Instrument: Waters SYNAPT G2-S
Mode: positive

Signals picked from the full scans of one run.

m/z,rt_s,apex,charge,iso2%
697.2127,380,2.8e3,-,-
498.2816,380,2.8e3,-,-
335.0738,380,2.7e3,-,-
441.2391,380,2.5e3,-,-
575.1237,380,2.3e3,-,-
581.1310,380,2.2e3,-,-
304.0437,380,2.1e3,-,-
677.2471,380,2.1e3,-,-
135.0672,380,1.9e3,-,-
219.0363,380,1.8e3,-,-
180.1496,380,1.4e3,-,-
637.2681,380,1.4e3,-,-
504.2714,385,5.9e3,1,-
595.2841,385,4.9e3,-,-
581.3075,385,4.7e3,-,-
235.0140,385,4.0e3,-,-
563.2974,385,3.9e3,1,-
635.0624,385,3.4e3,-,-
313.0520,385,3.1e3,-,-
619.0876,385,2.6e3,-,-
488.2962,385,2.5e3,-,-
327.1416,385,2.4e3,-,-
137.2991,385,2.2e3,-,-
137.3392,385,2.2e3,-,-
633.2419,385,1.8e3,-,-
367.0559,385,1.5e3,-,-
648.2930,385,1.1e3,-,-
541.2587,385,5.2e2,-,-
430.2944,389,7.0e3,1,13
611.2572,389,5.9e3,-,-
182.0678,389,2.8e3,-,-
637.2762,389,1.6e3,-,-
599.2647,389,1.0e3,-,-
301.1178,392,3.1e3,-,-
301.0933,392,2.9e3,-,-
290.1958,392,2.6e3,-,-
328.1762,392,2.5e3,-,-
288.1804,392,2.4e3,-,-
361.3316,392,1.9e3,-,-
555.2408,392,1.5e3,-,-
354.1818,392,1.4e3,-,-
398.1742,392,1.4e3,-,-
216.1129,392,1.2e3,-,-
217.1056,392,1.2e3,-,-
327.1988,392,1.1e3,-,-
144.1018,392,1.0e3,-,-
687.3171,392,9.9e2,-,-
221.1384,392,8.3e2,-,-
343.2950,392,7.7e2,-,-
388.3926,392,6.3e2,-,-
165.1025,397,3.5e3,-,-
412.1453,397,3.0e3,-,-
721.5035,397,2.8e3,-,-
511.2146,397,2.0e3,-,-
498.2863,397,1.9e3,-,-
678.4179,397,1.6e3,-,-
209.1317,397,1.5e3,-,-
251.1366,397,1.3e3,-,-
679.4128,397,1.1e3,-,-
300.1925,397,1.1e3,-,-
786.5974,397,8.4e2,-,-
717.3674,397,6.5e2,-,-
666.3937,397,6.1e2,-,-
337.2519,401,7.5e3,-,-
558.2252,401,6.8e3,-,-
645.3312,401,6.8e3,1,-
554.2534,401,6.1e3,1,-
574.1994,401,5.9e3,-,-
386.1444,401,5.8e3,-,-
520.2683,401,5.1e3,1,-
625.3621,401,4.8e3,-,-
204.0331,401,4.8e3,-,-
149.0601,401,4.4e3,-,-
241.9979,401,4.1e3,-,-
694.1473,401,4.1e3,-,-
210.0499,401,4.0e3,-,-
264.0544,401,3.6e3,-,-
464.2824,401,2.9e3,-,-
248.0766,401,2.8e3,-,-
423.1617,401,2.8e3,-,-
131.0496,401,2.7e3,-,-
230.0951,401,2.5e3,-,-
379.1366,401,2.3e3,-,-
467.1888,401,2.2e3,-,-
682.3822,401,1.6e3,-,-
261.1271,401,8.6e2,-,-
279.1147,401,6.4e2,-,-
191.0851,406,6.1e3,-,-
595.3473,406,5.7e3,1,-
126.0239,406,1.5e3,-,-
222.1700,406,1.1e3,-,-
323.1048,406,1.1e3,-,-
415.2517,406,6.5e2,-,-
143.0732,409,6.6e3,-,-
142.0658,409,5.8e3,-,-
265.0343,409,3.6e3,-,-
115.0550,409,2.9e3,-,-
266.0740,409,2.0e3,-,-
321.1311,409,8.7e2,-,-
785.3940,414,6.0e3,-,-
